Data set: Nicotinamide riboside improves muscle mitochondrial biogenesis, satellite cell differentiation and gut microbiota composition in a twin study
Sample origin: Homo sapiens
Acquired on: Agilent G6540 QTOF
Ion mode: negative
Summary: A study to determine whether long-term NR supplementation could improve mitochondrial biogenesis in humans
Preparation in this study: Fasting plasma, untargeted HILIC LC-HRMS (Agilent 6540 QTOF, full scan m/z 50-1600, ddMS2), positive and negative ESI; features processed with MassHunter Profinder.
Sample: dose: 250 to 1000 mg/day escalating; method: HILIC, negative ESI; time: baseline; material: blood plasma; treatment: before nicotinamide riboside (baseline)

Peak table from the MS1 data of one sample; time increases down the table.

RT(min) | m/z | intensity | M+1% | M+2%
0.09 | 354.992 | 1.1e3 | - | -
0.10 | 250.992 | 8.8e2 | - | -
0.10 | 651.008 | 7.7e2 | - | -
0.11 | 476.991 | 1.0e3 | - | -
0.11 | 113.989 | 8.2e2 | - | -
0.12 | 612.999 | 1.2e3 | - | -
0.12 | 394.995 | 1.2e3 | - | -
0.12 | 540.994 | 1.1e3 | - | -
0.12 | 537.007 | 1.0e3 | - | -
0.13 | 378.992 | 1.0e3 | - | -
0.13 | 525.001 | 1.0e3 | - | -
0.13 | 291.004 | 8.2e2 | - | -
0.13 | 331.000 | 7.7e2 | - | -
0.14 | 560.997 | 1.2e3 | - | -
0.14 | 266.990 | 8.0e2 | - | -
0.15 | 564.998 | 1.1e3 | - | -
0.15 | 707.009 | 1.0e3 | - | -
0.15 | 336.990 | 9.7e2 | - | -
0.15 | 500.991 | 9.6e2 | - | -
0.15 | 670.991 | 8.0e2 | - | -
0.16 | 620.992 | 1.2e3 | - | -
0.16 | 570.994 | 1.2e3 | - | -
0.16 | 414.999 | 1.1e3 | - | -
0.16 | 478.998 | 9.2e2 | - | -
0.16 | 733.000 | 9.0e2 | - | -
0.16 | 366.998 | 8.4e2 | - | -
0.17 | 535.002 | 1.1e3 | - | -
0.17 | 244.986 | 1.1e3 | - | -
0.17 | 664.997 | 9.8e2 | - | -
0.17 | 658.997 | 9.0e2 | - | -
0.17 | 831.004 | 8.5e2 | - | -
0.18 | 712.995 | 1.1e3 | - | -
0.18 | 588.998 | 1.1e3 | - | -
0.18 | 542.992 | 9.7e2 | - | -
0.18 | 745.003 | 9.0e2 | - | -
0.18 | 826.998 | 9.0e2 | - | -
0.18 | 334.983 | 8.9e2 | - | -
0.18 | 791.009 | 8.6e2 | - | -
0.18 | 969.013 | 7.9e2 | - | -
0.19 | 579.002 | 1.1e3 | - | -
0.19 | 348.992 | 1.0e3 | - | -
0.19 | 488.994 | 1.0e3 | - | -
0.19 | 296.995 | 9.9e2 | - | -
0.19 | 606.995 | 9.7e2 | - | -
0.20 | 763.003 | 1.1e3 | - | -
0.20 | 675.002 | 9.4e2 | - | -
0.20 | 416.998 | 9.4e2 | - | -
0.20 | 749.002 | 8.9e2 | - | -
0.20 | 286.977 | 8.8e2 | - | -
0.20 | 861.010 | 7.7e2 | - | -
0.22 | 524.993 | 1.1e3 | - | -
0.22 | 463.000 | 1.0e3 | - | -
0.22 | 373.000 | 9.9e2 | - | -
0.22 | 761.003 | 9.1e2 | - | -
0.22 | 693.007 | 8.5e2 | - | -
0.22 | 765.000 | 8.2e2 | - | -
0.23 | 537.000 | 1.1e3 | - | -
0.23 | 462.992 | 1.0e3 | - | -
0.23 | 508.996 | 9.9e2 | - | -
0.23 | 820.996 | 8.5e2 | - | -
0.23 | 651.008 | 8.4e2 | - | -
0.23 | 845.006 | 8.0e2 | - | -
0.24 | 354.997 | 1.1e3 | - | -
0.24 | 679.007 | 1.1e3 | - | -
0.24 | 567.002 | 1.1e3 | - | -
0.24 | 657.006 | 1.1e3 | - | -
0.24 | 447.000 | 9.3e2 | - | -
0.24 | 240.993 | 8.2e2 | - | -
0.24 | 1073.002 | 7.8e2 | - | -
0.25 | 304.990 | 9.9e2 | - | -
0.25 | 773.007 | 7.7e2 | - | -
0.26 | 608.993 | 1.1e3 | - | -
0.26 | 680.996 | 9.9e2 | - | -
0.26 | 404.995 | 9.5e2 | - | -
0.26 | 909.004 | 8.6e2 | - | -
0.26 | 119.036 | 8.1e2 | - | -
0.27 | 532.993 | 1.1e3 | - | -
0.27 | 516.998 | 1.1e3 | - | -
0.27 | 412.998 | 1.1e3 | - | -
0.27 | 436.993 | 1.1e3 | - | -
0.27 | 613.007 | 1.0e3 | - | -
0.27 | 474.992 | 9.5e2 | - | -
0.27 | 837.001 | 9.3e2 | - | -
0.27 | 684.995 | 8.1e2 | - | -
0.27 | 853.008 | 7.9e2 | - | -
0.28 | 553.003 | 1.0e3 | - | -
0.28 | 510.996 | 9.6e2 | - | -
0.28 | 679.000 | 9.2e2 | - | -
0.28 | 658.996 | 9.2e2 | - | -
0.28 | 280.983 | 9.1e2 | - | -
0.29 | 372.995 | 1.1e3 | - | -
0.29 | 290.989 | 8.6e2 | - | -
0.30 | 336.992 | 9.8e2 | - | -
0.30 | 707.009 | 9.7e2 | - | -
0.30 | 697.005 | 9.6e2 | - | -
0.30 | 741.010 | 7.9e2 | - | -
0.31 | 306.996 | 9.7e2 | - | -
0.31 | 879.006 | 9.0e2 | - | -
0.31 | 841.015 | 8.6e2 | - | -
0.31 | 266.989 | 8.3e2 | - | -
0.31 | 252.974 | 8.2e2 | - | -
0.31 | 775.002 | 8.1e2 | - | -
0.31 | 743.006 | 8.0e2 | - | -
0.31 | 835.003 | 7.8e2 | - | -
0.32 | 470.997 | 1.2e3 | - | -
0.32 | 612.999 | 1.1e3 | - | -
0.32 | 669.003 | 1.0e3 | - | -
0.32 | 486.990 | 8.9e2 | - | -
0.32 | 695.008 | 8.9e2 | - | -
0.33 | 815.011 | 8.5e2 | - | -
0.33 | 286.986 | 8.2e2 | - | -
0.34 | 811.006 | 9.8e2 | - | -
0.34 | 921.003 | 7.8e2 | - | -
0.36 | 341.003 | 1.1e3 | - | -
0.36 | 662.997 | 9.9e2 | - | -
0.36 | 449.000 | 9.8e2 | - | -
0.36 | 765.001 | 7.7e2 | - | -
0.37 | 548.996 | 1.0e3 | - | -
0.37 | 841.004 | 7.7e2 | - | -
0.38 | 246.983 | 9.1e2 | - | -
0.38 | 182.989 | 8.7e2 | - | -
0.39 | 508.989 | 9.6e2 | - | -
0.39 | 498.992 | 9.5e2 | - | -
0.39 | 291.006 | 9.4e2 | - | -
0.39 | 804.997 | 7.8e2 | - | -
0.40 | 272.995 | 8.5e2 | - | -
0.40 | 778.998 | 8.3e2 | - | -
0.40 | 320.998 | 8.0e2 | - | -
0.41 | 366.994 | 9.7e2 | - | -
0.43 | 771.005 | 1.2e3 | - | -
0.43 | 412.999 | 1.1e3 | - | -
0.44 | 362.993 | 1.1e3 | - | -
0.44 | 831.011 | 1.1e3 | - | -
0.44 | 931.006 | 8.6e2 | - | -
0.44 | 899.005 | 7.9e2 | - | -
0.45 | 298.995 | 1.1e3 | - | -
0.45 | 787.006 | 1.0e3 | - | -
0.45 | 795.002 | 1.0e3 | - | -
0.45 | 190.994 | 9.9e2 | - | -
0.45 | 779.009 | 9.9e2 | - | -
0.45 | 844.998 | 9.4e2 | - | -
0.45 | 1011.015 | 8.8e2 | - | -
0.45 | 921.010 | 8.2e2 | - | -
0.46 | 250.994 | 1.2e3 | - | -
0.46 | 775.008 | 1.2e3 | - | -
0.46 | 669.006 | 1.1e3 | - | -
0.46 | 681.004 | 1.1e3 | - | -
0.46 | 739.005 | 1.0e3 | - | -
0.46 | 919.008 | 1.0e3 | - | -
0.46 | 168.990 | 9.8e2 | - | -
0.46 | 823.008 | 9.7e2 | - | -
0.46 | 204.993 | 9.4e2 | - | -
0.46 | 933.018 | 8.5e2 | - | -
0.46 | 917.008 | 8.1e2 | - | -
0.47 | 282.993 | 1.2e3 | - | -
0.47 | 360.997 | 1.2e3 | - | -
0.47 | 647.002 | 1.2e3 | - | -
0.47 | 819.006 | 1.1e3 | - | -
0.47 | 785.013 | 1.1e3 | - | -
0.47 | 793.010 | 1.1e3 | - | -
0.47 | 767.002 | 1.1e3 | - | -
0.47 | 691.006 | 1.1e3 | - | -
0.47 | 853.009 | 1.1e3 | - | -
0.47 | 192.991 | 1.1e3 | - | -
0.47 | 725.004 | 1.1e3 | - | -
0.47 | 286.988 | 1.0e3 | - | -
0.47 | 362.998 | 1.0e3 | - | -
0.47 | 829.007 | 9.7e2 | - | -
0.47 | 240.992 | 9.5e2 | - | -
0.47 | 859.006 | 9.4e2 | - | -
0.47 | 969.009 | 9.2e2 | - | -
0.47 | 913.008 | 8.7e2 | - | -
0.47 | 885.007 | 8.2e2 | - | -
0.47 | 1047.016 | 7.8e2 | - | -
0.47 | 987.019 | 7.7e2 | - | -
0.47 | 1037.014 | 7.6e2 | - | -
0.48 | 625.002 | 1.2e3 | - | -
0.48 | 212.995 | 1.2e3 | - | -
0.48 | 773.006 | 1.2e3 | - | -
0.48 | 751.011 | 1.1e3 | - | -
0.48 | 801.004 | 1.1e3 | - | -
0.48 | 272.998 | 1.1e3 | - | -
0.48 | 733.001 | 1.1e3 | - | -
0.48 | 877.012 | 1.0e3 | - | -
0.48 | 867.005 | 9.7e2 | - | -
0.48 | 852.996 | 9.6e2 | - | -
0.48 | 810.997 | 9.2e2 | - | -
0.48 | 815.005 | 8.9e2 | - | -
0.48 | 889.010 | 8.7e2 | - | -
0.48 | 903.018 | 8.7e2 | - | -
0.48 | 991.011 | 8.7e2 | - | -
0.48 | 873.003 | 8.4e2 | - | -
0.48 | 935.011 | 7.7e2 | - | -
0.48 | 1035.018 | 7.6e2 | - | -
0.48 | 1005.014 | 7.6e2 | - | -
0.49 | 274.993 | 1.2e3 | - | -
0.49 | 588.998 | 1.2e3 | - | -
0.49 | 807.006 | 1.2e3 | - | -
0.49 | 753.008 | 1.2e3 | - | -
0.49 | 757.006 | 1.1e3 | - | -
0.49 | 330.992 | 1.1e3 | - | -
0.49 | 749.006 | 1.1e3 | - | -
0.49 | 254.994 | 1.1e3 | - | -
0.49 | 869.008 | 1.0e3 | - | -
0.49 | 761.001 | 9.6e2 | - | -
0.49 | 783.012 | 9.5e2 | - | -
0.49 | 907.009 | 9.3e2 | - | -
0.49 | 883.016 | 9.2e2 | - | -
0.49 | 364.997 | 9.0e2 | - | -
0.49 | 901.010 | 8.8e2 | - | -
0.50 | 837.009 | 1.2e3 | - | -
0.50 | 378.995 | 1.1e3 | - | -
0.50 | 737.004 | 1.1e3 | - | -
0.50 | 176.998 | 1.1e3 | - | -
0.50 | 860.999 | 9.7e2 | - | -
0.50 | 875.001 | 8.0e2 | - | -
0.51 | 821.006 | 1.0e3 | - | -
0.52 | 256.988 | 1.2e3 | - | -
0.52 | 863.005 | 8.8e2 | - | -
0.52 | 951.004 | 8.1e2 | - | -
0.52 | 961.010 | 8.0e2 | - | -
0.52 | 855.002 | 7.8e2 | - | -
0.53 | 865.011 | 1.1e3 | - | -
0.53 | 761.006 | 9.7e2 | - | -
0.53 | 867.013 | 8.7e2 | - | -
0.55 | 318.991 | 1.2e3 | - | -
0.55 | 592.995 | 1.1e3 | - | -
0.55 | 366.996 | 1.1e3 | - | -
0.55 | 707.002 | 1.0e3 | - | -
0.55 | 777.006 | 1.0e3 | - | -
0.55 | 871.010 | 8.9e2 | - | -
0.55 | 689.000 | 7.7e2 | - | -
0.56 | 342.997 | 1.1e3 | - | -
0.56 | 290.997 | 8.3e2 | - | -
0.59 | 677.000 | 1.1e3 | - | -
0.60 | 505.001 | 1.1e3 | - | -
0.60 | 755.006 | 8.7e2 | - | -
0.60 | 700.999 | 8.5e2 | - | -
0.61 | 694.999 | 8.6e2 | - | -
0.62 | 663.004 | 1.2e3 | - | -
0.62 | 330.997 | 7.8e2 | - | -
0.64 | 477.000 | 1.2e3 | - | -
0.64 | 602.997 | 1.1e3 | - | -
0.64 | 550.994 | 1.0e3 | - | -
0.64 | 668.999 | 9.8e2 | - | -
0.64 | 690.992 | 9.2e2 | - | -
0.65 | 414.999 | 1.2e3 | - | -
0.65 | 632.999 | 1.2e3 | - | -
0.65 | 448.997 | 1.2e3 | - | -
0.65 | 488.999 | 1.2e3 | - | -
0.65 | 420.994 | 1.2e3 | - | -
0.65 | 666.999 | 1.1e3 | - | -
0.65 | 753.006 | 9.5e2 | - | -
0.65 | 240.994 | 8.9e2 | - | -
0.65 | 971.007 | 8.1e2 | - | -
0.66 | 574.996 | 1.2e3 | - | -
0.66 | 330.988 | 1.2e3 | - | -
0.66 | 623.003 | 1.2e3 | - | -
0.66 | 286.991 | 1.1e3 | - | -
0.66 | 212.994 | 1.1e3 | - | -
0.66 | 342.991 | 1.1e3 | - | -
0.66 | 661.004 | 1.0e3 | - | -
0.66 | 744.996 | 9.8e2 | - | -
0.66 | 280.984 | 9.5e2 | - | -
0.66 | 877.010 | 8.6e2 | - | -
0.66 | 162.998 | 8.6e2 | - | -
0.66 | 759.013 | 8.6e2 | - | -
0.66 | 835.009 | 7.6e2 | - | -
0.67 | 510.995 | 1.2e3 | - | -
0.67 | 556.996 | 1.1e3 | - | -
0.67 | 733.011 | 1.1e3 | - | -
0.67 | 615.004 | 1.1e3 | - | -
0.67 | 571.002 | 9.3e2 | - | -
0.67 | 621.005 | 8.5e2 | - | -
0.67 | 252.990 | 8.4e2 | - | -
0.68 | 612.996 | 1.1e3 | - | -
0.68 | 380.993 | 1.1e3 | - | -
0.68 | 474.993 | 1.1e3 | - | -
0.68 | 494.993 | 9.9e2 | - | -
0.68 | 809.009 | 9.5e2 | - | -
0.68 | 260.997 | 8.6e2 | - | -
0.69 | 421.000 | 1.1e3 | - | -
0.69 | 330.994 | 1.0e3 | - | -
0.69 | 607.004 | 9.6e2 | - | -
0.69 | 582.998 | 9.5e2 | - | -
0.69 | 328.994 | 8.9e2 | - | -
0.69 | 743.004 | 8.6e2 | - | -
0.69 | 735.009 | 8.5e2 | - | -
0.69 | 282.998 | 7.8e2 | - | -
0.70 | 528.999 | 1.2e3 | - | -
0.70 | 444.992 | 1.2e3 | - | -
0.70 | 378.999 | 1.2e3 | - | -
0.70 | 534.997 | 1.2e3 | 49 | -
0.70 | 597.004 | 1.1e3 | - | -
0.70 | 412.998 | 1.1e3 | - | -
0.70 | 520.995 | 1.1e3 | - | -
0.70 | 709.003 | 9.5e2 | - | -
0.70 | 895.005 | 8.0e2 | - | -
0.70 | 238.995 | 7.6e2 | - | -
0.71 | 719.006 | 1.1e3 | - | -
0.71 | 284.996 | 8.9e2 | - | -
0.71 | 248.997 | 7.9e2 | - | -
0.72 | 873.010 | 1.0e3 | - | -
0.72 | 783.013 | 9.2e2 | - | -
0.73 | 453.000 | 1.2e3 | - | -
0.73 | 792.530 | 1.1e3 | - | -
0.73 | 280.987 | 9.9e2 | - | -
0.73 | 863.013 | 9.2e2 | - | -
0.73 | 689.007 | 8.6e2 | - | -
0.73 | 781.005 | 8.5e2 | - | -
0.74 | 870.548 | 1.0e3 | - | -
0.74 | 893.012 | 8.1e2 | - | -
0.74 | 833.014 | 7.9e2 | - | -
0.75 | 600.992 | 1.0e3 | - | -
0.75 | 614.998 | 9.6e2 | - | -
0.75 | 378.992 | 9.4e2 | - | -
0.75 | 901.003 | 8.8e2 | - | -
0.75 | 885.006 | 8.3e2 | - | -
0.75 | 897.001 | 7.8e2 | - | -
0.75 | 292.991 | 7.7e2 | - | -
0.76 | 622.992 | 8.9e2 | - | -
0.77 | 464.993 | 1.1e3 | - | -
0.77 | 672.999 | 1.1e3 | - | -
0.77 | 555.003 | 1.0e3 | - | -
0.77 | 240.991 | 9.7e2 | - | -
0.77 | 839.009 | 8.1e2 | - | -
0.77 | 590.993 | 8.1e2 | - | -
0.77 | 891.014 | 7.8e2 | - | -
0.78 | 370.995 | 1.1e3 | - | -
0.78 | 380.999 | 9.3e2 | - | -
0.78 | 320.996 | 9.1e2 | - | -
0.78 | 606.990 | 8.3e2 | - | -
0.78 | 644.999 | 8.3e2 | - | -
0.79 | 368.990 | 1.1e3 | - | -
0.79 | 242.990 | 1.1e3 | - | -
0.79 | 392.990 | 1.1e3 | - | -
0.79 | 352.992 | 9.4e2 | - | -
0.79 | 802.999 | 9.2e2 | - | -
0.79 | 360.994 | 8.9e2 | - | -
0.80 | 400.995 | 1.2e3 | - | -
0.80 | 507.003 | 9.9e2 | - | -
0.80 | 899.013 | 8.4e2 | - | -
0.80 | 252.991 | 8.2e2 | - | -
0.81 | 388.991 | 1.0e3 | - | -
0.81 | 304.986 | 9.9e2 | - | -
0.81 | 428.993 | 9.1e2 | - | -
0.81 | 340.994 | 8.1e2 | - | -
0.81 | 702.996 | 7.9e2 | - | -
0.82 | 497.002 | 1.1e3 | - | -
0.82 | 348.997 | 8.6e2 | - | -
0.83 | 258.999 | 7.8e2 | - | -
0.84 | 542.994 | 9.5e2 | - | -
0.84 | 378.998 | 9.5e2 | - | -
0.85 | 475.001 | 1.0e3 | - | -
0.85 | 498.997 | 9.5e2 | - | -
0.85 | 226.992 | 8.7e2 | - | -
0.85 | 592.995 | 7.7e2 | - | -
0.86 | 410.989 | 9.8e2 | - | -
0.86 | 338.997 | 9.2e2 | - | -
0.86 | 855.655 | 8.8e2 | - | -
0.86 | 869.006 | 7.8e2 | - | -
0.87 | 434.991 | 9.2e2 | - | -
0.87 | 516.993 | 8.9e2 | - | -
0.87 | 380.992 | 8.7e2 | - | -
0.87 | 679.012 | 8.1e2 | - | -
0.87 | 288.996 | 7.8e2 | - | -
0.89 | 735.001 | 9.8e2 | - | -
0.89 | 256.988 | 8.0e2 | - | -
0.92 | 629.002 | 9.9e2 | - | -
0.92 | 494.999 | 9.5e2 | - | -
0.92 | 503.002 | 8.8e2 | - | -
0.92 | 588.995 | 8.7e2 | - | -
0.92 | 444.998 | 8.2e2 | - | -
0.93 | 707.004 | 1.0e3 | - | -
0.94 | 643.002 | 1.1e3 | - | -
0.94 | 430.997 | 1.0e3 | - | -
0.94 | 418.990 | 9.8e2 | - | -
0.94 | 641.005 | 9.8e2 | - | -
0.94 | 531.006 | 8.9e2 | - | -
0.94 | 809.019 | 8.2e2 | - | -
0.95 | 737.532 | 1.1e3 | - | -
0.95 | 831.005 | 8.2e2 | - | -
0.96 | 338.995 | 1.1e3 | - | -
0.96 | 280.984 | 1.1e3 | - | -
0.96 | 350.997 | 9.1e2 | - | -
0.96 | 857.005 | 8.4e2 | - | -
0.96 | 779.014 | 8.2e2 | - | -
0.97 | 258.998 | 1.1e3 | - | -
0.97 | 593.007 | 9.6e2 | - | -
0.97 | 669.007 | 9.1e2 | - | -
0.97 | 463.000 | 8.8e2 | - | -
0.97 | 845.009 | 7.8e2 | - | -
0.98 | 396.996 | 1.1e3 | - | -
0.99 | 614.997 | 9.0e2 | - | -
0.99 | 606.999 | 8.4e2 | - | -
0.99 | 462.992 | 8.4e2 | - | -
0.99 | 767.013 | 7.9e2 | - | -
1.01 | 693.002 | 8.5e2 | - | -
1.01 | 807.008 | 8.3e2 | - | -
1.02 | 380.996 | 1.2e3 | - | -
